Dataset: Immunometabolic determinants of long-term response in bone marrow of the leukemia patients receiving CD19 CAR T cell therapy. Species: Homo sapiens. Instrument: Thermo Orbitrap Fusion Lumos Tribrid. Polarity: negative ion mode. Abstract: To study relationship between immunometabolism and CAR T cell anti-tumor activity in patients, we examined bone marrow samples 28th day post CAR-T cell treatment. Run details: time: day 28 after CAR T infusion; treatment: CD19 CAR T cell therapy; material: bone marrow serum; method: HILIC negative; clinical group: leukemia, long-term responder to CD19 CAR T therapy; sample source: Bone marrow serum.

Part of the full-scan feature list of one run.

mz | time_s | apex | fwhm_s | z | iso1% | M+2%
302.1148 | 374 | 7.1e4 | 5 | - | - | -
93.9968 | 374 | 6.7e4 | 4 | - | - | -
311.1688 | 375 | 1.6e5 | 41 | - | - | -
179.0382 | 375 | 1.1e5 | 12 | - | - | -
526.2488 | 375 | 7.1e4 | 4 | - | - | -
94.9250 | 375 | 1.3e6 | 21 | - | - | -
293.1759 | 375 | 5.8e5 | 43 | 1 | 21 | -
170.8332 | 375 | 4.1e5 | 19 | - | - | -
162.8425 | 375 | 3.2e5 | 11 | - | - | -
164.8392 | 375 | 3.1e5 | 11 | - | - | -
168.8363 | 375 | 2.8e5 | 18 | - | - | -
327.0988 | 375 | 2.5e5 | 3 | - | - | -
172.8305 | 375 | 2.5e5 | 19 | - | - | -
96.9221 | 375 | 2.1e5 | 20 | - | - | -
173.0042 | 375 | 2.1e5 | 9 | - | - | -
108.9020 | 375 | 2.0e5 | 20 | - | - | -
236.1055 | 375 | 1.6e5 | 43 | - | - | -
166.8355 | 375 | 1.6e5 | 12 | - | - | -
170.0823 | 375 | 1.4e5 | 9 | - | - | -
325.1844 | 375 | 1.3e5 | 42 | - | - | -
110.8990 | 375 | 1.2e5 | 21 | - | - | -
174.8286 | 375 | 1.0e5 | 17 | - | - | -
134.9042 | 375 | 9.5e4 | 8 | - | - | -
278.0549 | 375 | 8.4e4 | 3 | - | - | -
204.8253 | 375 | 6.9e4 | 12 | - | - | -
136.8882 | 375 | 6.8e4 | 6 | - | - | -
141.0169 | 376 | 1.0e6 | 12 | - | - | -
239.9055 | 376 | 3.2e5 | 11 | - | - | -
217.0030 | 376 | 1.9e5 | 13 | - | - | -
137.9865 | 376 | 1.4e5 | 5 | - | - | -
116.9311 | 376 | 1.3e5 | 25 | 1 | 17 | -
220.9710 | 376 | 1.1e5 | 12 | - | - | -
150.8866 | 376 | 1.1e5 | 20 | - | - | -
226.9964 | 376 | 1.1e5 | 16 | - | - | -
167.8367 | 376 | 1.1e5 | 22 | - | - | -
122.9758 | 376 | 8.7e4 | 8 | - | - | -
238.9130 | 376 | 7.4e4 | 10 | - | - | -
329.1526 | 376 | 7.4e4 | 8 | - | - | -
210.8423 | 376 | 7.4e4 | 8 | - | - | -
270.7979 | 376 | 7.2e4 | 17 | - | - | -
216.8538 | 376 | 1.5e5 | 18 | - | - | -
283.0817 | 377 | 2.0e5 | 3 | - | - | -
152.8837 | 377 | 1.3e5 | 19 | - | - | -
528.2645 | 377 | 1.1e5 | 6 | 1 | 32 | -
175.0013 | 377 | 9.1e4 | 10 | - | - | -
219.8553 | 377 | 8.6e4 | 21 | - | - | -
144.0124 | 377 | 8.1e4 | 9 | - | - | -
221.8524 | 377 | 8.0e4 | 21 | - | - | -
263.6282 | 377 | 7.1e4 | 5 | - | - | -
98.9719 | 377 | 6.7e4 | 7 | - | - | -
194.0459 | 377 | 2.4e5 | 8 | - | - | -
100.0226 | 377 | 1.7e5 | 12 | - | - | -
193.8154 | 377 | 1.4e5 | 19 | - | - | -
169.8340 | 377 | 1.2e5 | 22 | - | - | -
222.9684 | 377 | 7.2e4 | 16 | - | - | -
339.2001 | 377 | 6.6e4 | 42 | - | - | -
279.0390 | 378 | 1.1e5 | 4 | - | - | -
153.0306 | 379 | 1.1e6 | 4 | 1 | 5 | -
342.9878 | 379 | 2.5e5 | 4 | 1 | 16 | -
306.0580 | 379 | 2.4e5 | 4 | - | - | -
301.0211 | 379 | 1.4e5 | 4 | - | - | -
183.0411 | 379 | 1.1e5 | 3 | - | - | -
133.0507 | 379 | 8.6e4 | 4 | - | - | -
110.0247 | 379 | 7.7e4 | 22 | - | - | -
213.0044 | 379 | 7.7e4 | 6 | - | - | -
360.9983 | 379 | 7.5e4 | 4 | - | - | -
235.0451 | 379 | 7.5e4 | 5 | - | - | -
99.9257 | 379 | 7.0e5 | 11 | - | - | -
464.3022 | 379 | 6.1e5 | 5 | 1 | 29 | -
201.8021 | 379 | 3.2e5 | 17 | - | - | -
257.9837 | 379 | 1.7e5 | 7 | - | - | -
241.9737 | 379 | 1.5e5 | 5 | - | - | -
213.8893 | 379 | 1.4e5 | 5 | - | - | -
226.9685 | 379 | 9.9e4 | 4 | - | - | -
326.8939 | 379 | 9.5e4 | 4 | - | - | -
215.8862 | 379 | 8.8e4 | 5 | - | - | -
246.9918 | 379 | 8.4e4 | 4 | - | - | -
173.9626 | 379 | 8.2e4 | 5 | - | - | -
522.2609 | 379 | 7.4e4 | 5 | - | - | -
225.9576 | 379 | 7.1e4 | 5 | - | - | -
277.0241 | 379 | 6.5e4 | 5 | - | - | -
186.0456 | 380 | 6.3e5 | 4 | 1 | 11 | 24
201.0381 | 380 | 4.5e5 | 5 | 1 | 14 | -
155.9520 | 380 | 3.3e5 | 5 | - | - | -
216.9812 | 380 | 2.7e5 | 5 | - | - | -
378.2418 | 380 | 2.2e5 | 3 | 1 | 22 | -
293.0335 | 380 | 1.8e5 | 3 | - | - | -
248.9165 | 380 | 9.9e4 | 3 | - | - | -
196.8114 | 380 | 6.8e4 | 16 | - | - | -
82.0299 | 380 | 6.4e4 | 4 | - | - | -
221.0123 | 380 | 1.2e6 | 3 | 1 | 3 | 7
87.0088 | 380 | 8.8e5 | 33 | 1 | 4 | 16
100.9335 | 380 | 2.6e5 | 5 | - | - | -
71.0138 | 380 | 1.9e5 | 5 | - | - | -
188.9497 | 380 | 1.7e5 | 4 | - | - | -
115.0208 | 380 | 1.5e5 | 5 | - | - | -
270.9755 | 380 | 1.4e5 | 4 | - | - | -
100.9258 | 380 | 8.5e4 | 6 | - | - | -
88.1288 | 380 | 7.5e4 | 5 | - | - | -
194.9938 | 381 | 8.2e4 | 6 | - | - | -
112.9880 | 382 | 1.7e5 | 41 | - | - | -
129.9945 | 382 | 7.9e4 | 8 | - | - | -
92.9279 | 383 | 1.3e6 | 13 | - | - | -
144.0666 | 383 | 1.5e5 | 6 | - | - | -
171.0275 | 383 | 1.4e5 | 14 | - | - | -
146.9830 | 383 | 1.0e5 | 10 | - | - | -
89.0177 | 383 | 1.0e5 | 3 | - | - | -
206.0458 | 383 | 7.8e4 | 2 | - | - | -
121.9440 | 383 | 1.1e5 | 26 | - | - | -
376.2261 | 383 | 1.0e5 | 3 | - | - | -
173.8857 | 383 | 6.5e4 | 15 | - | - | -
236.9529 | 384 | 2.2e5 | 8 | - | - | -
263.8894 | 385 | 2.1e5 | 10 | - | - | -
171.8887 | 385 | 9.2e4 | 16 | - | - | -
87.0200 | 385 | 8.6e4 | 5 | - | - | -
297.8691 | 385 | 6.4e4 | 8 | - | - | -
258.0749 | 385 | 7.4e5 | 3 | 1 | 7 | 31
219.8454 | 385 | 1.8e5 | 9 | - | - | -
222.0983 | 385 | 1.4e5 | 3 | - | - | -
230.9969 | 385 | 1.1e5 | 3 | - | - | -
201.9061 | 385 | 7.7e4 | 14 | - | - | -
256.8220 | 385 | 7.2e4 | 23 | - | - | -
127.9482 | 385 | 7.2e4 | 6 | - | - | -
261.8924 | 386 | 3.0e5 | 9 | - | - | -
511.2919 | 386 | 1.9e5 | 4 | 1 | 25 | -
118.9268 | 386 | 1.3e5 | 19 | - | - | -
98.9719 | 386 | 1.2e5 | 6 | - | - | -
221.8424 | 386 | 1.2e5 | 9 | - | - | -
213.8798 | 386 | 8.6e4 | 5 | - | - | -
117.9286 | 386 | 5.6e5 | 26 | 1 | 8 | -
114.9341 | 386 | 2.7e5 | 26 | - | - | -
161.9137 | 386 | 1.6e5 | 11 | - | - | -
299.8661 | 386 | 6.6e4 | 9 | - | - | -
119.9469 | 387 | 3.4e5 | 26 | - | - | -
171.9469 | 387 | 3.4e5 | 12 | - | - | -
174.8871 | 387 | 1.1e5 | 9 | - | - | -
316.8904 | 387 | 7.5e4 | 10 | - | - | -
276.0620 | 387 | 7.4e4 | 3 | - | - | -
168.9141 | 387 | 6.6e4 | 8 | - | - | -
318.0288 | 388 | 3.5e5 | 3 | 1 | 16 | -
254.0801 | 388 | 3.0e5 | 3 | - | - | -
281.0992 | 388 | 2.5e5 | 3 | - | - | -
256.0769 | 388 | 9.9e4 | 3 | - | - | -
268.8010 | 388 | 9.6e4 | 10 | - | - | -
320.0187 | 388 | 7.1e4 | 7 | - | - | -
146.0823 | 388 | 6.8e4 | 3 | - | - | -
155.0099 | 388 | 1.8e5 | 3 | - | - | -
111.0200 | 388 | 1.7e5 | 3 | - | - | -
88.0405 | 389 | 6.9e5 | 3 | - | - | -
133.0506 | 389 | 9.8e4 | 3 | - | - | -
263.9498 | 389 | 6.3e5 | 28 | - | - | -
257.9837 | 389 | 4.6e5 | 6 | 1 | 10 | -
115.9207 | 389 | 2.6e5 | 6 | - | - | -
169.0981 | 389 | 2.1e5 | 3 | - | - | -
223.0337 | 389 | 1.5e5 | 6 | - | - | -
245.9837 | 389 | 1.2e5 | 21 | - | - | -
352.1362 | 389 | 1.1e5 | 4 | - | - | -
394.0554 | 389 | 1.0e5 | 5 | - | - | -
250.9816 | 389 | 1.0e5 | 7 | - | - | -
200.0425 | 389 | 8.9e4 | 9 | - | - | -
393.0527 | 389 | 7.4e4 | 5 | - | - | -
221.0105 | 389 | 7.1e4 | 3 | - | - | -
312.9831 | 389 | 6.7e4 | 5 | - | - | -
72.0090 | 389 | 6.6e4 | 5 | - | - | -
100.9336 | 390 | 9.1e5 | 5 | - | - | -
148.0485 | 390 | 8.6e5 | 5 | 1 | 7 | -
147.0451 | 390 | 6.8e5 | 5 | - | - | -
261.0412 | 390 | 6.2e5 | 4 | 1 | 11 | 29
191.0198 | 390 | 4.0e5 | 8 | 1 | 8 | -
247.0781 | 390 | 3.7e5 | 5 | 1 | 10 | -
246.0748 | 390 | 2.7e5 | 6 | - | - | -
265.9469 | 390 | 2.4e5 | 27 | - | - | -
195.0448 | 390 | 2.2e5 | 8 | - | - | -
277.0152 | 390 | 1.7e5 | 4 | - | - | -
222.0303 | 390 | 1.4e5 | 6 | - | - | -
132.9235 | 390 | 1.3e5 | 7 | - | - | -
116.0505 | 390 | 1.3e5 | 5 | - | - | -
318.9998 | 390 | 1.3e5 | 4 | - | - | -
101.9337 | 390 | 9.8e4 | 5 | - | - | -
353.1395 | 390 | 9.2e4 | 4 | - | - | -
201.9966 | 390 | 9.2e4 | 5 | - | - | -
147.0299 | 390 | 8.9e4 | 7 | - | - | -
142.9441 | 390 | 8.8e4 | 7 | - | - | -
320.9970 | 390 | 8.6e4 | 4 | - | - | -
259.0181 | 390 | 8.4e4 | 3 | - | - | -
391.1471 | 390 | 7.9e4 | 4 | - | - | -
239.0595 | 390 | 7.8e4 | 4 | - | - | -
429.1551 | 390 | 6.9e4 | 3 | - | - | -
334.9740 | 390 | 6.7e4 | 4 | - | - | -
297.1530 | 390 | 6.6e4 | 43 | - | - | -
129.0193 | 391 | 3.0e5 | 6 | - | - | -
288.9658 | 391 | 2.3e5 | 3 | - | - | -
285.0856 | 391 | 1.8e5 | 4 | - | - | -
99.0087 | 391 | 1.0e5 | 6 | - | - | -
114.0196 | 391 | 7.8e4 | 6 | - | - | -
194.9059 | 392 | 1.1e6 | 13 | - | - | -
208.9346 | 392 | 5.1e5 | 8 | - | - | -
146.9659 | 392 | 3.8e5 | 15 | - | - | -
285.9998 | 392 | 2.1e5 | 21 | - | - | -
210.9315 | 392 | 2.0e5 | 8 | - | - | -
195.9058 | 392 | 1.7e5 | 13 | - | - | -
156.9446 | 392 | 8.5e4 | 14 | - | - | -
272.8833 | 392 | 7.8e4 | 7 | - | - | -
132.0124 | 392 | 7.8e4 | 9 | - | - | -
309.1709 | 392 | 7.6e4 | 28 | - | - | -
165.0194 | 392 | 7.6e4 | 9 | - | - | -
432.9539 | 392 | 7.4e4 | 7 | - | - | -
264.9507 | 392 | 7.4e4 | 14 | - | - | -
155.0018 | 392 | 3.1e5 | 22 | - | - | -
243.0180 | 392 | 1.6e5 | 3 | - | - | -
290.9689 | 392 | 1.5e5 | 8 | - | - | -
242.1763 | 392 | 8.7e4 | 43 | - | - | -
216.0876 | 392 | 7.9e4 | 4 | - | - | -
244.0826 | 392 | 6.5e4 | 9 | - | - | -
298.0700 | 393 | 2.1e5 | 16 | 1 | 18 | 36
159.9393 | 393 | 1.9e5 | 27 | - | - | -
325.0890 | 393 | 1.2e5 | 9 | - | - | -
201.9575 | 393 | 8.2e4 | 6 | - | - | -
137.0356 | 393 | 8.1e4 | 4 | - | - | -
283.0785 | 394 | 5.4e5 | 4 | 1 | 9 | -
117.0193 | 394 | 4.1e5 | 10 | - | - | -
98.0247 | 394 | 2.4e5 | 12 | - | - | -
355.0128 | 394 | 1.1e5 | 2 | - | - | -
247.0404 | 394 | 1.1e5 | 6 | - | - | -
128.0353 | 394 | 9.9e4 | 6 | - | - | -
243.1237 | 394 | 9.3e4 | 4 | - | - | -
258.0749 | 394 | 8.9e4 | 3 | - | - | -
145.0506 | 394 | 7.3e4 | 11 | - | - | -
245.1394 | 394 | 6.9e4 | 3 | - | - | -
131.0349 | 394 | 8.4e5 | 3 | 1 | 6 | -
171.0663 | 394 | 6.9e5 | 3 | 1 | 10 | -
187.0976 | 394 | 3.7e5 | 4 | 1 | 14 | -
245.0433 | 394 | 3.0e5 | 14 | - | - | -
217.0483 | 394 | 2.5e5 | 3 | - | - | -
181.0142 | 394 | 2.1e5 | 3 | - | - | -
211.0976 | 394 | 2.0e5 | 3 | - | - | -
127.0764 | 394 | 1.9e5 | 3 | - | - | -
197.0820 | 394 | 1.6e5 | 3 | - | - | -
144.0454 | 394 | 1.3e5 | 9 | - | - | -
95.9760 | 394 | 1.1e5 | 3 | - | - | -
149.0455 | 394 | 9.3e4 | 3 | - | - | -
87.0452 | 394 | 8.6e4 | 3 | - | - | -
181.0718 | 394 | 8.1e4 | 3 | - | - | -
313.0462 | 394 | 7.7e4 | 3 | - | - | -
147.0662 | 394 | 7.6e4 | 3 | - | - | -
131.0906 | 395 | 7.6e5 | 6 | 1 | 6 | -
271.9630 | 395 | 6.6e5 | 3 | - | - | -
202.9289 | 395 | 2.0e5 | 2 | - | - | -
190.0510 | 395 | 2.0e5 | 5 | 1 | 12 | -
207.0775 | 395 | 1.6e5 | 5 | - | - | -
230.0127 | 395 | 9.9e4 | 2 | - | - | -
146.0611 | 395 | 7.7e4 | 4 | - | - | -
227.9732 | 395 | 6.8e4 | 11 | - | - | -
173.0819 | 395 | 3.1e5 | 3 | - | - | -
272.9690 | 395 | 2.5e5 | 3 | - | - | -
203.9351 | 395 | 8.0e4 | 2 | - | - | -
105.0162 | 396 | 5.3e5 | 2 | - | - | -
165.1484 | 396 | 1.9e5 | 6 | - | - | -
273.9761 | 396 | 6.5e4 | 4 | - | - | -
212.0904 | 396 | 3.7e5 | 6 | 1 | 9 | -
174.0771 | 396 | 1.1e5 | 3 | - | - | -
143.0350 | 396 | 8.2e4 | 7 | - | - | -
310.1510 | 396 | 7.7e4 | 3 | - | - | -
323.1630 | 396 | 7.1e4 | 8 | - | - | -
179.0561 | 397 | 3.6e5 | 4 | 1 | 8 | -
159.0663 | 397 | 2.2e5 | 3 | - | - | -
242.0518 | 397 | 1.6e5 | 13 | - | - | -
113.0243 | 397 | 1.4e5 | 17 | - | - | -
269.0878 | 397 | 9.6e4 | 5 | - | - | -
128.0717 | 398 | 1.9e5 | 7 | - | - | -
321.1474 | 398 | 8.1e4 | 4 | - | - | -
282.0844 | 399 | 1.9e5 | 9 | - | - | -
219.0774 | 399 | 8.4e4 | 24 | - | - | -
145.0142 | 400 | 3.2e5 | 4 | 1 | 6 | -
176.0928 | 400 | 1.6e5 | 5 | - | - | -
251.1038 | 400 | 1.9e5 | 3 | - | - | -
192.0296 | 401 | 6.8e4 | 20 | - | - | -
156.0527 | 401 | 6.5e5 | 19 | 1 | 4 | 3
72.9931 | 401 | 1.0e5 | 23 | - | - | -
146.9830 | 401 | 9.7e4 | 17 | - | - | -
199.0585 | 402 | 7.8e5 | 19 | 1 | 5 | -
171.9469 | 402 | 1.5e5 | 11 | - | - | -
194.9886 | 402 | 7.2e4 | 15 | - | - | -
189.0405 | 403 | 1.6e5 | 4 | - | - | -
357.1093 | 403 | 8.1e5 | 3 | 1 | 19 | -
121.0295 | 403 | 2.3e5 | 28 | - | - | -
415.0681 | 403 | 1.6e5 | 3 | 1 | 21 | 33
94.9806 | 403 | 1.5e5 | 25 | - | - | -
168.8362 | 403 | 1.4e5 | 7 | - | - | -
313.1195 | 403 | 1.0e5 | 3 | - | - | -
250.9817 | 403 | 9.5e4 | 8 | - | - | -
182.9886 | 403 | 7.2e4 | 29 | - | - | -
439.1126 | 403 | 6.9e4 | 3 | - | - | -
119.0169 | 404 | 5.2e5 | 24 | - | - | -
130.0510 | 404 | 3.4e5 | 3 | - | - | -
232.9247 | 404 | 2.3e5 | 7 | - | - | -
182.0319 | 404 | 1.8e5 | 12 | - | - | -
88.0404 | 404 | 1.5e5 | 4 | - | - | -
289.9992 | 404 | 7.6e4 | 21 | - | - | -
268.8010 | 404 | 6.7e4 | 7 | - | - | -
192.9586 | 404 | 6.5e4 | 10 | - | - | -
218.1033 | 404 | 2.7e5 | 3 | - | - | -
341.9661 | 404 | 1.2e5 | 21 | 1 | 18 | -
212.0904 | 405 | 6.8e5 | 5 | 1 | 8 | -
294.0935 | 405 | 8.8e4 | 5 | - | - | -
289.9924 | 405 | 8.3e4 | 8 | - | - | -
194.9059 | 405 | 8.1e5 | 6 | - | - | -
208.9346 | 405 | 6.6e5 | 7 | - | - | -
288.9957 | 405 | 5.4e5 | 21 | - | - | -
146.9659 | 405 | 4.6e5 | 7 | - | - | -
210.9315 | 405 | 3.0e5 | 7 | - | - | -
116.9724 | 405 | 2.5e5 | 14 | - | - | -
286.9120 | 405 | 2.0e5 | 7 | - | - | -
272.8832 | 405 | 1.5e5 | 6 | - | - | -
218.0934 | 405 | 1.4e5 | 13 | - | - | -
288.0765 | 405 | 1.1e5 | 5 | - | - | -
188.0460 | 405 | 9.2e4 | 6 | - | - | -
288.9090 | 405 | 8.0e4 | 7 | - | - | -
179.0381 | 406 | 2.4e5 | 24 | - | - | -
170.8332 | 406 | 2.3e5 | 7 | - | - | -
96.9762 | 406 | 2.0e5 | 10 | - | - | -
116.0099 | 406 | 1.6e5 | 12 | - | - | -
195.9058 | 406 | 1.3e5 | 6 | - | - | -
172.8305 | 406 | 1.2e5 | 7 | - | - | -
235.9536 | 406 | 1.1e5 | 7 | - | - | -
118.9268 | 406 | 1.0e5 | 5 | - | - | -
196.9019 | 406 | 1.0e5 | 6 | - | - | -
209.9341 | 406 | 7.1e4 | 7 | - | - | -
115.0036 | 407 | 1.8e5 | 13 | - | - | -
118.9695 | 407 | 8.6e4 | 13 | - | - | -
254.9610 | 407 | 7.3e4 | 10 | - | - | -
223.0200 | 407 | 6.7e4 | 12 | - | - | -
236.9529 | 408 | 1.8e5 | 8 | - | - | -
98.9719 | 408 | 1.7e5 | 9 | - | - | -
174.9340 | 408 | 8.8e4 | 27 | - | - | -
217.0483 | 408 | 8.2e4 | 4 | - | - | -
143.9914 | 408 | 6.8e4 | 9 | - | - | -
172.9579 | 408 | 5.8e5 | 7 | - | - | -
196.9943 | 408 | 2.5e5 | 3 | - | - | -
202.9389 | 408 | 1.5e5 | 3 | - | - | -
154.9474 | 408 | 1.4e5 | 7 | - | - | -
108.9019 | 408 | 9.5e4 | 2 | - | - | -
256.9610 | 408 | 7.1e4 | 2 | - | - | -
174.9541 | 408 | 6.8e4 | 3 | - | - | -
110.8990 | 408 | 6.4e4 | 2 | - | - | -
87.0200 | 409 | 5.0e5 | 3 | - | - | -
132.9463 | 409 | 2.6e5 | 2 | - | - | -
269.0878 | 409 | 1.4e5 | 2 | - | - | -
221.0307 | 409 | 4.2e5 | 2 | - | - | -
181.0718 | 409 | 2.2e5 | 2 | - | - | -
228.0643 | 409 | 1.8e5 | 5 | - | - | -
434.9483 | 410 | 1.8e5 | 11 | 1 | 15 | -
132.9464 | 411 | 2.5e5 | 2 | - | - | -
328.9006 | 411 | 9.9e4 | 12 | - | - | -
142.9752 | 412 | 1.1e6 | 4 | 1 | 4 | 7
646.8773 | 412 | 7.3e5 | 3 | 1 | 14 | 43
187.0014 | 412 | 6.9e5 | 6 | 1 | 6 | 9
454.9191 | 412 | 2.5e5 | 4 | 1 | 11 | -
356.9415 | 412 | 2.2e5 | 4 | - | - | -
338.9294 | 412 | 2.1e5 | 4 | - | - | -
436.9067 | 412 | 1.3e5 | 4 | - | - | -
171.0066 | 412 | 1.1e5 | 4 | - | - | -
394.2519 | 412 | 1.1e5 | 5 | - | - | -
552.8967 | 412 | 1.1e5 | 3 | - | - | -
134.9436 | 412 | 8.4e4 | 15 | - | - | -
240.9523 | 412 | 6.8e4 | 4 | - | - | -
156.7202 | 412 | 6.8e4 | 4 | - | - | -
744.8543 | 412 | 1.4e5 | 3 | - | - | -
97.9772 | 412 | 9.3e4 | 3 | - | - | -
157.2608 | 412 | 7.6e4 | 2 | - | - | -
336.9711 | 414 | 2.4e5 | 13 | - | - | -
238.9940 | 414 | 1.7e5 | 18 | - | - | -
210.9626 | 415 | 2.8e5 | 9 | - | - | -
87.0200 | 415 | 6.8e5 | 2 | - | - | -
184.0979 | 415 | 4.4e5 | 3 | 1 | 11 | -
283.0798 | 415 | 1.6e5 | 6 | 1 | 20 | -
235.1214 | 415 | 8.0e4 | 5 | - | - | -
221.0307 | 416 | 5.1e5 | 3 | - | - | -
159.9653 | 416 | 9.9e4 | 9 | - | - | -
87.0200 | 417 | 8.2e5 | 4 | 1 | 2 | -
160.0614 | 417 | 1.9e5 | 4 | - | - | -
246.0208 | 417 | 8.6e5 | 4 | 1 | 7 | 7
121.0295 | 417 | 1.8e5 | 26 | - | - | -
248.9953 | 417 | 1.6e5 | 4 | - | - | -
441.9750 | 417 | 8.5e4 | 4 | - | - | -
201.0129 | 417 | 7.9e4 | 6 | - | - | -
328.1073 | 418 | 2.4e5 | 4 | 1 | 12 | -
221.9764 | 418 | 1.3e5 | 4 | - | - | -
335.0510 | 418 | 1.3e5 | 3 | - | - | -
276.0313 | 418 | 7.8e4 | 4 | - | - | -
230.0468 | 418 | 4.1e5 | 4 | 1 | 7 | 4
233.0213 | 418 | 1.2e5 | 4 | - | - | -
157.0870 | 419 | 8.3e4 | 22 | - | - | -
144.0666 | 419 | 6.9e5 | 5 | 1 | 6 | -
242.0437 | 419 | 1.2e5 | 6 | 1 | 10 | -
226.0698 | 419 | 1.2e5 | 4 | - | - | -
116.9285 | 420 | 9.9e5 | 4 | - | - | -
196.9943 | 420 | 3.1e5 | 11 | - | - | -
155.0826 | 421 | 2.2e5 | 4 | - | - | -
123.9020 | 421 | 7.4e4 | 17 | - | - | -
